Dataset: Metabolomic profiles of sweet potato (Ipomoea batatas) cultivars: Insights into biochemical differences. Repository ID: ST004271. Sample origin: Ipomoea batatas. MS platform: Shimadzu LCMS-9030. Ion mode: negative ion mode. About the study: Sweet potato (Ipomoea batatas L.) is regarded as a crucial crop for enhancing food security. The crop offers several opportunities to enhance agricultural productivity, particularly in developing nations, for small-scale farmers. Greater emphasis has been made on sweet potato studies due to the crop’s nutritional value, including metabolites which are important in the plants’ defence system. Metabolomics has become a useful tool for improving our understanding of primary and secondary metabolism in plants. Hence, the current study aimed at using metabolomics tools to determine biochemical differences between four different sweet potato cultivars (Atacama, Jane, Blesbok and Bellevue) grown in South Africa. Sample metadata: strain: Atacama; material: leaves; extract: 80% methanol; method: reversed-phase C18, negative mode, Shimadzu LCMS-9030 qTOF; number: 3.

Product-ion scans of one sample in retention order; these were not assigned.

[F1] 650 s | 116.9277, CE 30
large [over 10%] at m/z 100.9264.

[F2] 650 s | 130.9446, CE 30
large [over 10%] at m/z 100.9325.

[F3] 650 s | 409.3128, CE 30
large [over 10%] at m/z 409.3110.
small [up to 10%] at m/z 181.2271.

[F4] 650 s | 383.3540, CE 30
large [over 10%] at m/z 337.3476 383.3565.

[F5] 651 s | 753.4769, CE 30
large [over 10%] at m/z 279.2340 685.4847.

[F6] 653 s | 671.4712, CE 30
large [over 10%] at m/z 152.9956 279.2332 391.2255.

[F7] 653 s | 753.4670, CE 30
large [over 10%] at m/z 255.2327 279.2336 685.4850.

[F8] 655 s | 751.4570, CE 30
large [over 10%] at m/z 255.2335 277.2162 423.2497 683.4738.

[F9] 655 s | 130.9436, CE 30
large [over 10%] at m/z 100.9324.

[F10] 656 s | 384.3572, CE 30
large [over 10%] at m/z 338.3527.

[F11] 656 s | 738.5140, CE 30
large [over 10%] at m/z 279.2340 738.5145.

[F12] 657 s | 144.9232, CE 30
large [over 10%] at m/z 100.9336.

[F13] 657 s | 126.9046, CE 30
large [over 10%] at m/z 126.9042.

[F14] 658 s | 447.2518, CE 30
large [over 10%] at m/z 279.2338.

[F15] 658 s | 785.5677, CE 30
large [over 10%] at m/z 179.0568 739.5624.

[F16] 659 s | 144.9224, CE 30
large [over 10%] at m/z 100.9332.

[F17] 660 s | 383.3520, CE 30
large [over 10%] at m/z 337.3473.

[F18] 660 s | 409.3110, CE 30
large [over 10%] at m/z 409.3111.
small [up to 10%] at m/z 335.2353.

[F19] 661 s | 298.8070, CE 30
large [over 10%] at m/z 126.9042.

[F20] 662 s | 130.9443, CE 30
large [over 10%] at m/z 100.9319.

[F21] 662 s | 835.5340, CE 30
large [over 10%] at m/z 835.5285.

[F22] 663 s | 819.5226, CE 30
large [over 10%] at m/z 277.2179 800.1658.

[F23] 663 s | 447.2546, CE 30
large [over 10%] at m/z 279.2344.

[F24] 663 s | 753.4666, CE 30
large [over 10%] at m/z 255.2343 279.2319 685.4795.

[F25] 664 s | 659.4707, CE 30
large [over 10%] at m/z 167.0079 255.2331 423.2541.

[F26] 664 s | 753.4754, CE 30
large [over 10%] at m/z 279.2317 685.4880.

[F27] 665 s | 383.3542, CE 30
large [over 10%] at m/z 337.3481 383.3514.

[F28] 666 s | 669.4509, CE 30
large [over 10%] at m/z 255.2319.

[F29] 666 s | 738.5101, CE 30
large [over 10%] at m/z 279.2324 738.5099.

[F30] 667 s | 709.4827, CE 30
large [over 10%] at m/z 279.2318.
small [up to 10%] at m/z 709.4742.

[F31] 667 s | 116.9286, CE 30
large [over 10%] at m/z 100.9263.

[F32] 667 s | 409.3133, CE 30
large [over 10%] at m/z 335.2390 409.3126.

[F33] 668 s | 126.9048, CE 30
large [over 10%] at m/z 126.9043.

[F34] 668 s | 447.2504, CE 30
large [over 10%] at m/z 279.2336.

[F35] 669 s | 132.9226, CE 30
large [over 10%] at m/z 101.5900.

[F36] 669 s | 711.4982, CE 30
large [over 10%] at m/z 281.2479.

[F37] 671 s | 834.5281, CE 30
large [over 10%] at m/z 834.5225.

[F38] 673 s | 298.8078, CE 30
large [over 10%] at m/z 126.9041.

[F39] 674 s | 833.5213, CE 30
large [over 10%] at m/z 833.5187.
small [up to 10%] at m/z 413.4390.

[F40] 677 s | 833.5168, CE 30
large [over 10%] at m/z 255.2745 833.5197.

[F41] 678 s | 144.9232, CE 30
large [over 10%] at m/z 100.9326.

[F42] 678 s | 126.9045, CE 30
large [over 10%] at m/z 126.9043.

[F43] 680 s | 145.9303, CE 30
large [over 10%] at m/z 110.0292.

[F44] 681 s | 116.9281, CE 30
large [over 10%] at m/z 100.9252.

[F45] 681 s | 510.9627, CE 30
large [over 10%] at m/z 431.0039.

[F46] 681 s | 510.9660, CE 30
large [over 10%] at m/z 355.3109 431.0086.

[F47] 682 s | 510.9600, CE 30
large [over 10%] at m/z 431.0058.

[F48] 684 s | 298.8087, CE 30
large [over 10%] at m/z 126.9045.

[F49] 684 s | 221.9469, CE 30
large [over 10%] at m/z 101.9404.

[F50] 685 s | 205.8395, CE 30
large [over 10%] at m/z 125.8726 126.8811.

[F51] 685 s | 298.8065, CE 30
large [over 10%] at m/z 126.9049.

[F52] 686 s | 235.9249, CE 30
large [over 10%] at m/z 101.9421.

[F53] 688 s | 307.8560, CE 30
large [over 10%] at m/z 129.8823.

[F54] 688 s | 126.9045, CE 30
large [over 10%] at m/z 126.9042.

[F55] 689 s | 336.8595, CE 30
large [over 10%] at m/z 102.9490.

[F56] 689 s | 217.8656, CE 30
large [over 10%] at m/z 127.8686 128.8778.

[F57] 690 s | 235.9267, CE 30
large [over 10%] at m/z 101.9408 102.9480 217.0276.

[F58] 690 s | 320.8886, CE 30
large [over 10%] at m/z 146.9604 224.2765.

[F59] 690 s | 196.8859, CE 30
large [over 10%] at m/z 152.8935.

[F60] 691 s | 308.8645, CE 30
large [over 10%] at m/z 174.8804.

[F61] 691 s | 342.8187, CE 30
large [over 10%] at m/z 152.8940.

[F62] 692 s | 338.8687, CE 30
large [over 10%] at m/z 269.3399.

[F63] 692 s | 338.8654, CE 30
large [over 10%] at m/z 102.9488.

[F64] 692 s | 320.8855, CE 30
large [over 10%] at m/z 130.9660.

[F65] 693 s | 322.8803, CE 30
large [over 10%] at m/z 102.9482.

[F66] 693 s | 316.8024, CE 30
large [over 10%] at m/z 126.8816.

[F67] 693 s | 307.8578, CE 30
large [over 10%] at m/z 129.8805 173.8699.

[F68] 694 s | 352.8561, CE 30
large [over 10%] at m/z 174.8799.

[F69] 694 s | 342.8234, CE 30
large [over 10%] at m/z 152.8933 208.8393.

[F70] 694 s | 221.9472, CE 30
large [over 10%] at m/z 101.9401.

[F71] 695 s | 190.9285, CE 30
large [over 10%] at m/z 100.9324 102.9482.

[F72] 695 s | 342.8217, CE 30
large [over 10%] at m/z 152.8950 208.8397.

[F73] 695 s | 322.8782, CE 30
large [over 10%] at m/z 102.9485 146.9379.

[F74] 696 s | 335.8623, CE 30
large [over 10%] at m/z 102.9470.
